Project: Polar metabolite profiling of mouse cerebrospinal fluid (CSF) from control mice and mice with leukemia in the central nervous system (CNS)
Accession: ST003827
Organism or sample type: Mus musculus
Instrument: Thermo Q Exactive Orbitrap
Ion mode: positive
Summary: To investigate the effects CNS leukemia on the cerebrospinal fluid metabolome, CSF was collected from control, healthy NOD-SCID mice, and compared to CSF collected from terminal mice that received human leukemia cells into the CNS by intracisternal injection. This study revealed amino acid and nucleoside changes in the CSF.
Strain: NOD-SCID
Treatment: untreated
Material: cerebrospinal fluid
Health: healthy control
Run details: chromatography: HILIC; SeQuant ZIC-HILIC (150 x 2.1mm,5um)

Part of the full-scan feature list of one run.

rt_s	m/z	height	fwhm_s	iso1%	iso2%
16	118.086	2.3e6	21	-	-
19	149.013	2.6e5	52	-	-
22	128.953	8.7e5	78	-	-
26	112.095	3.8e5	24	-	-
29	300.168	2.5e5	64	-	-
35	74.114	2.1e5	22	-	-
38	118.086	2.7e6	12	-	-
38	154.990	2.3e5	7	-	-
43	122.081	2.7e6	114	-	-
43	88.076	1.1e6	21	-	-
55	118.086	2.6e6	15	-	-
62	130.159	1.8e6	11	-	-
62	88.076	1.1e6	53	-	-
75	118.086	2.6e6	18	-	-
75	130.159	1.6e6	10	-	-
82	118.086	2.8e6	7	-	-
82	130.159	1.8e6	13	-	-
82	178.122	3.9e5	68	12	-
87	118.086	2.4e6	7	-	-
90	154.990	2.5e5	16	-	-
92	102.128	1.2e6	18	-	-
97	288.938	6.0e5	10	-	-
97	520.798	3.5e5	8	68	-
97	403.916	2.4e5	8	93	-
98	384.581	2.4e6	10	70	-
98	491.795	1.8e6	11	53	-
98	328.199	1.7e6	8	54	-
98	484.787	1.4e6	11	49	-
98	351.242	1.1e6	11	74	-
98	463.781	9.1e5	13	59	-
98	288.687	8.2e5	11	-	-
98	417.919	7.3e5	10	78	-
98	576.373	7.2e5	14	56	-
98	263.683	6.3e5	8	-	-
98	309.523	5.0e5	10	70	-
98	332.871	2.3e5	7	-	-
100	294.860	2.7e6	10	48	-
100	637.430	1.5e6	11	66	-
100	571.391	1.4e6	11	66	-
100	615.417	1.4e6	13	69	-
100	592.371	1.3e6	13	24	-
100	357.214	1.1e6	10	-	-
100	681.456	1.0e6	11	70	-
100	379.209	8.6e5	14	46	-
100	636.397	8.2e5	16	-	-
100	323.527	7.9e5	11	64	-
100	554.175	7.0e5	8	46	-
100	561.413	6.9e5	6	-	-
100	628.193	6.7e5	10	54	37
100	441.769	6.7e5	10	-	-
100	725.482	6.5e5	6	57	-
100	703.469	6.5e5	10	89	-
100	680.423	6.3e5	13	-	-
100	391.761	6.1e5	8	-	-
100	776.230	5.5e5	8	65	69
100	699.403	5.1e5	8	-	-
100	851.250	3.6e5	6	-	-
100	498.803	3.4e5	6	-	-
100	747.997	3.2e5	8	-	-
100	769.508	2.4e5	6	-	-
102	532.350	2.1e6	11	24	-
102	512.415	2.1e6	16	28	-
102	445.330	1.6e6	8	-	-
102	593.404	1.6e6	11	53	-
102	548.345	1.5e6	14	-	-
102	577.409	1.4e6	10	25	-
102	556.440	1.3e6	16	31	-
102	844.524	1.3e6	19	68	-
102	322.193	1.1e6	10	36	-
102	549.379	1.1e6	14	77	-
102	527.365	1.0e6	14	49	-
102	659.443	1.0e6	16	74	-
102	444.296	9.4e5	11	-	-
102	505.352	7.6e5	11	54	-
102	483.339	7.2e5	6	-	-
102	888.550	6.3e5	18	56	-
102	784.503	5.8e5	10	-	-
102	702.211	5.7e5	10	67	48
102	425.774	5.5e5	8	-	-
102	371.100	4.3e5	8	-	-
102	724.448	3.7e5	11	-	-
102	688.519	2.8e5	6	-	-
103	468.388	2.7e6	16	30	-
103	444.309	2.1e6	13	21	-
103	466.280	1.6e6	8	-	-
103	696.452	1.0e6	11	43	-
103	496.420	9.6e5	14	-	-
103	510.306	9.1e5	10	-	-
103	740.477	8.8e5	13	59	-
103	429.317	6.4e5	8	-	-
103	775.482	5.6e5	10	-	-
103	242.174	5.3e5	6	-	-
103	694.030	4.1e5	6	-	-
103	796.538	4.0e5	6	-	-
103	771.491	3.1e5	8	-	-
103	676.218	3.0e5	10	-	-
103	720.245	2.9e5	8	-	-
105	756.471	2.9e6	21	48	17
105	800.498	2.3e6	14	42	-
105	391.072	2.1e6	6	-	-
